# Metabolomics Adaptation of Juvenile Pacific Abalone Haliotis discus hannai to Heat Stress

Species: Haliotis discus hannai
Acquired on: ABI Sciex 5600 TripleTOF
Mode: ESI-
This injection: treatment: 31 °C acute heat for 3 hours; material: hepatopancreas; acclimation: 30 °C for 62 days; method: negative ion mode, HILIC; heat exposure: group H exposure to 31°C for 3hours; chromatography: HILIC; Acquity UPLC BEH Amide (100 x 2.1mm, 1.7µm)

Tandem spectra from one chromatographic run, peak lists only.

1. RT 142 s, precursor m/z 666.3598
intense [> 50 %] at m/z 483.272.
moderate [15–50 %] at m/z 122.975.
faint [≤ 15 %] at m/z 61.991, 79.951, 94.979, 119.973, 137.986, 180.996, 182.005, 191.011, 205.026, 245.042, 255.230, 317.942, 327.098, 358.925, 370.148, 388.006, 409.980, 479.227, 484.264, 495.355, 499.247, 505.269, 529.280, 603.304, 630.316, 636.360.

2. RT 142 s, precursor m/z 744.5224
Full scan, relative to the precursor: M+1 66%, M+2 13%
intense [> 50 %] at m/z 730.462.
moderate [15–50 %] at m/z 311.190, 670.414.
faint [≤ 15 %] at m/z 79.960, 122.975, 137.981, 255.235, 260.039, 267.199, 293.175, 364.374, 389.241, 450.286, 483.272, 484.283, 541.198, 568.234, 583.202, 602.220, 620.269, 630.263, 656.352, 668.189, 669.207, 670.185, 680.923, 682.219, 742.154.

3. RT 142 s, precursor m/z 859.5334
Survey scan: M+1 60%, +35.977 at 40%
intense [> 50 %] at m/z 483.259, 744.483.
moderate [15–50 %] at m/z 137.984, 484.279, 785.505, 796.425, 832.470.
faint [≤ 15 %] at m/z 122.978, 206.011, 267.194, 375.007, 481.266, 507.267, 583.304, 622.318, 626.156, 629.247, 647.165, 649.304, 712.394, 734.422, 744.142, 779.499, 787.464, 797.453, 798.501, 799.379, 841.324.

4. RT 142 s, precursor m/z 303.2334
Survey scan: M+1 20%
intense [> 50 %] at m/z 122.975.
moderate [15–50 %] at m/z 59.017, 79.961, 80.967, 94.983, 123.973, 124.989, 137.981, 140.968, 163.061, 167.112, 171.105, 176.056, 177.063, 194.043, 201.117, 259.034, 267.192, 283.185, 285.194.
faint [≤ 15 %] at m/z 190.010, 191.075, 195.049, 199.097, 200.048, 202.005, 202.980, 204.075.

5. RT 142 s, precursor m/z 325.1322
intense [> 50 %] at m/z 100.037, 144.064.
moderate [15–50 %] at m/z 183.013.
faint [≤ 15 %] at m/z 59.016, 61.989, 68.993, 79.955, 80.965, 94.979, 112.019, 112.982, 119.052, 119.976, 122.972, 124.010, 125.088, 126.972, 136.010, 137.063, 148.020, 155.024, 169.097, 171.111, 176.043, 184.017, 185.124, 197.038, 249.144.

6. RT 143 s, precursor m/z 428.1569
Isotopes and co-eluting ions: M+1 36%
intense [> 50 %] at m/z 137.988.
moderate [15–50 %] at m/z 122.973, 155.068.
faint [≤ 15 %] at m/z 59.011, 61.987, 79.959, 80.967, 85.033, 93.975, 94.988, 101.057, 111.086, 119.976, 121.070, 123.981, 127.079, 137.056, 147.044, 151.119, 154.046, 157.085, 159.052, 177.130, 180.930, 184.984, 193.093, 333.213, 351.230.

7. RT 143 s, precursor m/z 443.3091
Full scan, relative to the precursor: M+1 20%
intense [> 50 %] at m/z 399.258.
moderate [15–50 %] at m/z 59.016, 122.977, 130.088, 137.988, 355.271.
faint [≤ 15 %] at m/z 61.988, 73.042, 79.960, 96.962, 99.056, 117.070, 123.981, 140.077, 140.983, 155.045, 161.020, 172.112, 194.112, 205.028, 206.005, 215.025, 227.090, 243.172, 267.068, 268.199, 298.250, 428.201.

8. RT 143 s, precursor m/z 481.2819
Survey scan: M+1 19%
intense [> 50 %] at m/z 253.220.
faint [≤ 15 %] at m/z 122.977, 152.992, 245.045, 399.267, 443.305.

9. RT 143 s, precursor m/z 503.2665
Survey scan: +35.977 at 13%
intense [> 50 %] at m/z 275.199.
moderate [15–50 %] at m/z 253.214.
faint [≤ 15 %] at m/z 59.012, 61.990, 80.962, 117.927, 119.973, 122.978, 123.976, 137.984, 139.996, 152.998, 227.029, 231.213, 245.051, 257.192, 293.103, 307.268, 308.059, 310.283, 311.172, 316.213, 353.245, 356.931, 413.013, 459.304, 467.335, 481.260.

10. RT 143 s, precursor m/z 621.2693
intense [> 50 %] at m/z 545.211.
moderate [15–50 %] at m/z 61.990, 122.975, 137.986, 275.201, 503.318, 517.212, 577.241.
faint [≤ 15 %] at m/z 119.978, 126.905, 140.987, 152.982, 231.215, 365.164, 481.244, 483.253, 486.186, 487.188, 497.108, 497.261, 503.161, 515.201, 518.216, 529.215, 539.307, 549.132, 555.324, 559.232.

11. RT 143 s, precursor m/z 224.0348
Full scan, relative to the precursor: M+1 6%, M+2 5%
intense [> 50 %] at m/z 79.958, 80.964, 136.009.
moderate [15–50 %] at m/z 124.007, 194.014, 206.011.
faint [≤ 15 %] at m/z 41.999, 59.014, 61.989, 63.963, 86.024, 106.980, 118.040, 121.992, 122.977, 137.010, 144.045, 152.000, 162.018, 164.002, 166.015, 178.018, 181.004, 195.071.

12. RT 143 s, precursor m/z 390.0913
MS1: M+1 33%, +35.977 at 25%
intense [> 50 %] at m/z 61.990, 96.956, 122.977, 178.072, 210.991, 310.110.
moderate [15–50 %] at m/z 79.953, 94.978, 111.050, 124.009, 127.070, 135.991, 137.981, 144.961, 152.991, 155.064, 156.078, 207.011, 224.040, 227.005, 233.056, 242.920, 254.026, 258.047, 282.089, 346.100, 352.213, 354.236.

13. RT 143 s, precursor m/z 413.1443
intense [> 50 %] at m/z 122.977.
moderate [15–50 %] at m/z 79.958.
faint [≤ 15 %] at m/z 94.981.

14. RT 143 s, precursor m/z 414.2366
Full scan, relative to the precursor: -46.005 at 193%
intense [> 50 %] at m/z 61.989, 122.977.
moderate [15–50 %] at m/z 123.978.
faint [≤ 15 %] at m/z 79.960, 80.959, 94.981, 114.021, 119.975, 124.970, 137.989, 140.978, 145.016, 199.075, 200.022, 206.041, 208.011, 258.020, 270.076, 272.087, 275.029, 277.140, 278.133, 285.189, 290.104, 291.105, 301.150, 325.167, 378.222.

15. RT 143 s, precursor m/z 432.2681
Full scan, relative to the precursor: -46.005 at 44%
intense [> 50 %] at m/z 61.989.
moderate [15–50 %] at m/z 122.972, 189.074.
faint [≤ 15 %] at m/z 59.015, 78.917, 79.954, 80.962, 98.000, 124.011, 136.012, 137.991, 140.983, 141.990, 166.079, 190.032, 205.034, 206.007, 236.024, 238.021, 240.940, 243.091, 247.002, 248.945, 250.002, 271.091, 322.052, 414.071, 414.205.

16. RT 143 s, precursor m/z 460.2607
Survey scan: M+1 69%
intense [> 50 %] at m/z 122.974, 137.986.
moderate [15–50 %] at m/z 61.987, 79.959, 100.040, 119.973, 135.975, 148.063, 215.031, 224.061, 289.996, 298.962, 299.906, 307.971, 311.103, 317.131, 319.148, 321.009, 322.039, 324.020, 326.148, 332.959, 334.181, 336.124, 337.106, 354.128, 386.195, 432.160.

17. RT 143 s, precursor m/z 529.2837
intense [> 50 %] at m/z 301.219.
moderate [15–50 %] at m/z 78.958, 122.980, 137.984, 351.220, 460.250.
faint [≤ 15 %] at m/z 61.989, 153.005, 208.039, 257.223, 299.166, 309.215, 312.056, 313.973, 322.178, 324.116, 328.294, 329.976, 335.292, 336.294, 337.124, 338.229, 357.011, 373.112, 467.314, 469.263, 493.246, 511.304.

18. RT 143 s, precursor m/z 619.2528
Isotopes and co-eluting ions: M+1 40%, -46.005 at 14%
intense [> 50 %] at m/z 543.201.
moderate [15–50 %] at m/z 515.208, 575.241.
faint [≤ 15 %] at m/z 79.954, 122.984, 137.981, 140.985, 152.996, 167.031, 245.003, 301.221, 314.040, 456.156, 459.250, 483.278, 485.174, 496.178, 500.130, 500.246, 501.262, 515.326, 516.181, 525.182, 529.264, 541.500, 557.128, 559.189, 589.204.

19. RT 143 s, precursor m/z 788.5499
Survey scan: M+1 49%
intense [> 50 %] at m/z 255.233, 293.185, 483.269, 543.208, 619.290, 714.511, 729.434.
moderate [15–50 %] at m/z 137.983, 152.992, 311.185, 325.210, 391.221, 461.194, 471.277, 484.283, 485.183, 515.201, 545.218, 589.211, 619.391, 703.451, 738.453, 738.560, 752.438, 756.480, 770.470, 784.104, 786.077.

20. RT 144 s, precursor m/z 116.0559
intense [> 50 %] at m/z 44.015, 59.015.
moderate [15–50 %] at m/z 42.002, 99.926, 116.058.

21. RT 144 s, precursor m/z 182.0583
intense [> 50 %] at m/z 96.959.
moderate [15–50 %] at m/z 42.000, 79.959, 95.953.
faint [≤ 15 %] at m/z 45.999, 59.015, 61.988, 65.038, 67.027, 77.973, 80.969, 85.009, 100.045, 108.021, 118.037, 119.935, 120.964, 121.994, 123.006, 123.978, 132.871, 137.017, 146.022, 149.992, 153.999.

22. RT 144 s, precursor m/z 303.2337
intense [> 50 %] at m/z 122.977, 163.066, 283.190.
moderate [15–50 %] at m/z 59.017, 71.014, 79.960, 80.971, 94.983, 113.024, 119.977, 122.057, 123.978, 124.969, 127.076, 129.074, 135.068, 137.986, 140.990, 145.049, 155.115, 167.105, 171.098, 176.051, 177.061, 185.120, 195.059, 201.111, 273.107.

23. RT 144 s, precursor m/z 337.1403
intense [> 50 %] at m/z 122.980.
moderate [15–50 %] at m/z 59.015.
faint [≤ 15 %] at m/z 44.999, 46.997, 61.990, 78.922, 79.960, 87.012, 96.955, 98.066, 101.022, 116.047, 124.969, 139.976, 141.074, 143.070, 159.073, 163.050, 164.071, 178.018, 189.070, 194.945, 197.088, 197.194, 203.121, 255.230, 319.161, 324.293.

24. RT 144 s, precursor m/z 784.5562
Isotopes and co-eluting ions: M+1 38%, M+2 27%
intense [> 50 %] at m/z 710.479.
moderate [15–50 %] at m/z 85.025, 113.024, 136.933, 255.208, 267.194, 281.256, 290.978, 520.391, 528.317, 534.274, 541.254, 548.794, 557.343, 565.190, 579.499, 582.307, 588.185, 611.273, 613.182, 616.283, 619.297, 620.249, 628.215, 647.272, 658.349, 724.240, 752.461.

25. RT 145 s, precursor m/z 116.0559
intense [> 50 %] at m/z 59.015.
moderate [15–50 %] at m/z 42.002, 99.932.

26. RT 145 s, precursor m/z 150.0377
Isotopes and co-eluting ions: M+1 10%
intense [> 50 %] at m/z 41.999, 107.024.
faint [≤ 15 %] at m/z 45.000, 48.002, 52.018, 59.015, 60.017, 63.961, 65.999, 68.016, 72.014, 77.967, 79.032, 79.955, 92.031, 93.038, 94.037, 120.018, 122.026, 122.980, 132.030.

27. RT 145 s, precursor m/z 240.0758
intense [> 50 %] at m/z 61.989.
faint [≤ 15 %] at m/z 42.000, 57.976, 59.012, 59.969, 60.971, 63.090, 63.961, 65.999, 69.011, 71.026, 74.991, 75.991, 78.032, 79.954, 80.966, 83.024, 85.014, 91.022, 92.021, 97.006, 100.043, 111.003, 124.003, 150.009, 194.008, 208.037, 224.026.

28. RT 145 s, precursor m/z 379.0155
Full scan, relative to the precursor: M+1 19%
intense [> 50 %] at m/z 79.959, 122.977.
moderate [15–50 %] at m/z 59.015, 80.969, 87.007, 94.983, 124.973, 136.012, 140.988, 150.035, 168.013, 173.991, 179.105, 183.110, 196.032, 203.041, 215.027, 219.010, 239.970, 241.094, 245.003, 264.987, 271.019, 283.254, 299.166, 318.047, 319.038, 343.210.

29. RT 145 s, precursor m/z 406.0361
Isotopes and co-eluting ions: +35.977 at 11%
intense [> 50 %] at m/z 61.987.
moderate [15–50 %] at m/z 122.978.
faint [≤ 15 %] at m/z 59.019, 79.961, 84.019, 85.961, 94.986, 101.060, 106.979, 124.006, 137.981, 163.003, 173.096, 201.017, 205.022, 206.063, 216.034, 228.169, 236.022, 267.011, 270.004, 279.950, 283.270, 288.089, 348.072, 370.189, 379.026, 388.155.

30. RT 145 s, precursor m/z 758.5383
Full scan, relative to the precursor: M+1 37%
intense [> 50 %] at m/z 122.977, 311.180, 682.252.
moderate [15–50 %] at m/z 61.987, 137.988, 212.105, 226.066, 265.051, 267.201, 464.314, 483.281, 587.408, 589.214, 589.654, 594.215, 594.318, 601.204, 601.621, 602.193, 604.222, 613.390, 621.768, 654.241, 655.306, 684.438, 714.267, 726.223, 756.147.

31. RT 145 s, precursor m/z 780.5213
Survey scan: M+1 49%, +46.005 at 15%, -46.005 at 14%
intense [> 50 %] at m/z 758.495.
faint [≤ 15 %] at m/z 122.980, 196.034, 311.165, 333.167, 486.279, 577.515, 619.213, 656.054, 656.266, 673.463, 676.282, 679.121, 682.211, 682.905, 684.412, 688.466, 690.724, 698.368, 699.401, 706.488, 714.218, 730.417, 744.449, 756.124, 758.208, 762.459, 778.954.

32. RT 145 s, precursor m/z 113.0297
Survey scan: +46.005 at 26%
intense [> 50 %] at m/z 95.953.
moderate [15–50 %] at m/z 79.958.
faint [≤ 15 %] at m/z 41.005, 42.001, 44.998, 51.027, 55.020, 57.041, 58.030, 63.962, 65.996, 68.994.

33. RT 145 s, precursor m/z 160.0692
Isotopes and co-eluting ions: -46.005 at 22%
intense [> 50 %] at m/z 79.956.
moderate [15–50 %] at m/z 41.999, 59.016, 102.951.
faint [≤ 15 %] at m/z 44.014, 50.007, 61.989, 65.017, 66.002, 72.008, 72.995, 83.010, 95.953, 100.040, 104.050, 113.925, 116.032, 116.921, 117.030, 132.044, 133.042, 158.025.

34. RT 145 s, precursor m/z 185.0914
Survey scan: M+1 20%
intense [> 50 %] at m/z 79.958, 122.977, 142.942.
moderate [15–50 %] at m/z 41.999, 57.034, 57.977, 59.013, 59.983, 60.994, 61.997, 70.982, 72.050, 81.050, 81.954, 94.982, 99.054, 109.038, 120.964, 131.026, 139.091, 141.995, 144.080, 144.964, 157.043, 158.055.

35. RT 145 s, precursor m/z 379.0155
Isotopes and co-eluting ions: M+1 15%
intense [> 50 %] at m/z 122.975.
moderate [15–50 %] at m/z 61.991, 140.009, 283.272.
faint [≤ 15 %] at m/z 59.017, 60.020, 72.993, 78.918, 79.955, 80.964, 94.977, 134.030, 136.941, 137.981, 150.035, 177.057, 183.080, 196.024, 201.133, 205.016, 206.011, 209.123, 215.021, 224.026, 229.053, 244.023, 319.043, 361.224.

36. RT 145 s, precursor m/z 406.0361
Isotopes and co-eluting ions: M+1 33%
intense [> 50 %] at m/z 61.986, 122.977.
faint [≤ 15 %] at m/z 59.016, 79.960, 94.975, 123.974, 127.033, 176.030, 201.117, 222.965, 227.086, 228.140, 229.034, 233.028, 235.075, 236.028, 240.974, 244.014, 244.998, 255.042, 262.153, 263.051, 268.936, 270.013, 277.070, 283.159, 285.085, 295.147.

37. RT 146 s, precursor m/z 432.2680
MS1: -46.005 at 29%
intense [> 50 %] at m/z 61.987.
moderate [15–50 %] at m/z 122.981.
faint [≤ 15 %] at m/z 79.956, 80.964, 116.925, 129.019, 137.988, 140.987, 141.985, 150.029, 189.070, 206.003, 224.028, 253.142, 255.096, 257.054, 258.087, 262.105, 263.076, 269.114, 269.993, 281.025, 281.134, 281.268, 308.104, 334.232, 352.250, 370.268.

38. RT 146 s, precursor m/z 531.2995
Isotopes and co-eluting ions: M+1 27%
intense [> 50 %] at m/z 303.237.
moderate [15–50 %] at m/z 78.917, 227.031.
faint [≤ 15 %] at m/z 61.993, 79.955, 83.051, 119.972, 122.974, 137.989, 140.982, 152.998, 171.002, 196.030, 206.013, 241.014, 259.242, 267.006, 283.949, 301.219, 317.223, 335.297, 351.212, 353.232, 441.157, 467.250, 472.220, 473.330, 487.253.

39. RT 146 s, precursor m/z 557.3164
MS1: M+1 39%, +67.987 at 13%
intense [> 50 %] at m/z 122.972, 329.244, 531.277.
moderate [15–50 %] at m/z 152.991, 171.006, 227.039, 303.244, 495.289.
faint [≤ 15 %] at m/z 78.914, 197.021, 206.011, 224.023, 311.155, 325.184, 335.297, 351.217, 352.232, 353.095, 390.188, 457.204, 475.246, 483.263, 487.197, 497.233, 498.146, 499.191, 513.174, 530.195.

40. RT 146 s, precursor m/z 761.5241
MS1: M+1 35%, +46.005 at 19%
intense [> 50 %] at m/z 227.198, 329.252, 557.273, 683.291, 687.441, 702.392.
moderate [15–50 %] at m/z 122.978, 126.905, 137.996, 205.022, 206.013, 224.026, 325.192, 352.211, 483.284, 535.239, 557.157, 567.200, 577.177, 578.194, 592.165, 685.221, 701.216, 701.409, 711.442, 717.290, 719.248, 725.250.

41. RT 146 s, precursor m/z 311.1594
intense [> 50 %] at m/z 183.011.
moderate [15–50 %] at m/z 61.989, 122.972, 136.004, 150.033, 184.022.
faint [≤ 15 %] at m/z 59.018, 78.959, 79.960, 80.972, 82.028, 83.045, 91.045, 123.985, 143.070, 146.057, 147.047, 164.058, 175.093, 176.999, 185.042, 197.026, 212.053, 219.056, 247.203, 251.165, 267.091, 284.103.

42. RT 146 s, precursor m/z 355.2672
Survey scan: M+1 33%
intense [> 50 %] at m/z 157.090.
moderate [15–50 %] at m/z 59.013, 79.955, 80.917, 85.035, 113.072, 122.977, 179.142, 184.108, 208.151, 265.062.
faint [≤ 15 %] at m/z 61.987, 69.040, 150.029, 155.089, 159.092, 167.063, 177.033, 195.106, 196.006, 203.999, 207.065, 209.115, 211.123, 279.174, 295.215, 319.244, 335.281.

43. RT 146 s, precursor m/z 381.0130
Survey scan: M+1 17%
intense [> 50 %] at m/z 59.016, 122.975, 255.051, 299.074.
moderate [15–50 %] at m/z 79.956, 80.967, 94.978, 106.979, 113.023, 124.012, 127.076, 137.984, 143.078, 149.991, 151.015, 155.068, 157.087, 205.032, 216.139, 218.092, 230.047, 258.031, 273.061, 295.055, 315.062, 317.085, 337.229, 355.245.

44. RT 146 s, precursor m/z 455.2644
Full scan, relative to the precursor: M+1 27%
intense [> 50 %] at m/z 227.202.
faint [≤ 15 %] at m/z 61.989, 78.960, 99.009, 122.978, 137.989, 153.001, 177.048, 223.103, 224.021, 227.029, 245.036, 271.950, 278.062, 283.008, 284.198, 288.063, 293.098, 293.233, 301.133, 303.031, 309.032, 317.068, 326.252, 381.045, 396.282, 428.082, 437.293.

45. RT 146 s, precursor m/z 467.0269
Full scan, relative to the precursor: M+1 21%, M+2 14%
intense [> 50 %] at m/z 122.975.
faint [≤ 15 %] at m/z 79.958, 94.979, 227.202.

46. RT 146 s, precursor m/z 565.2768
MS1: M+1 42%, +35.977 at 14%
intense [> 50 %] at m/z 483.269.
moderate [15–50 %] at m/z 122.975, 255.232, 521.263, 547.221.
faint [≤ 15 %] at m/z 79.965, 95.953, 112.952, 124.975, 137.994, 153.001, 188.015, 212.934, 220.030, 221.013, 227.031, 268.989, 282.998, 308.975, 351.280, 374.191, 386.178, 387.192, 479.249, 492.213, 499.288, 505.240, 548.237.

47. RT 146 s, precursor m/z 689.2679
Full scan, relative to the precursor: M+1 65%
intense [> 50 %] at m/z 122.977.
moderate [15–50 %] at m/z 205.028, 483.262, 565.240.
faint [≤ 15 %] at m/z 79.955, 80.966, 94.985, 123.985, 137.984, 170.990, 204.003, 227.035, 232.025, 255.237, 297.079, 484.283, 496.246, 500.227, 503.252, 505.303, 509.266, 521.228, 547.221, 619.216, 629.131, 645.282, 671.215, 689.277.

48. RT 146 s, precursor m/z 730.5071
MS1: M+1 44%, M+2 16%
intense [> 50 %] at m/z 311.192.
moderate [15–50 %] at m/z 122.972, 224.030, 267.197, 293.185, 483.278, 648.452, 653.242, 656.414.
faint [≤ 15 %] at m/z 205.018, 418.271, 436.274, 448.144, 484.273, 550.141, 553.200, 556.083, 565.213, 569.243, 588.225, 645.382, 651.232, 671.131, 671.262, 686.303, 692.398, 712.428, 728.197.

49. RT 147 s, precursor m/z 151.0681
intense [> 50 %] at m/z 41.999, 59.019, 108.035.
moderate [15–50 %] at m/z 52.022, 61.996, 65.018, 77.040, 79.955, 80.970, 92.028, 106.042, 122.042, 132.926.

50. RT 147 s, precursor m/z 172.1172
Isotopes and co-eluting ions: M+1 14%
intense [> 50 %] at m/z 41.999.
moderate [15–50 %] at m/z 41.014, 59.012, 94.027, 100.002, 114.089, 115.092, 134.884, 144.038, 149.017.

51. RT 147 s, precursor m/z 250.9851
intense [> 50 %] at m/z 59.015, 61.990, 79.959, 80.964, 84.992, 94.982, 99.019, 101.028, 122.977.
moderate [15–50 %] at m/z 45.000, 57.001, 69.035, 71.015, 72.007, 73.027, 78.985, 88.041, 96.034, 97.068, 99.970, 108.024, 110.034, 111.027, 116.053, 124.009, 135.029, 142.936, 166.017.
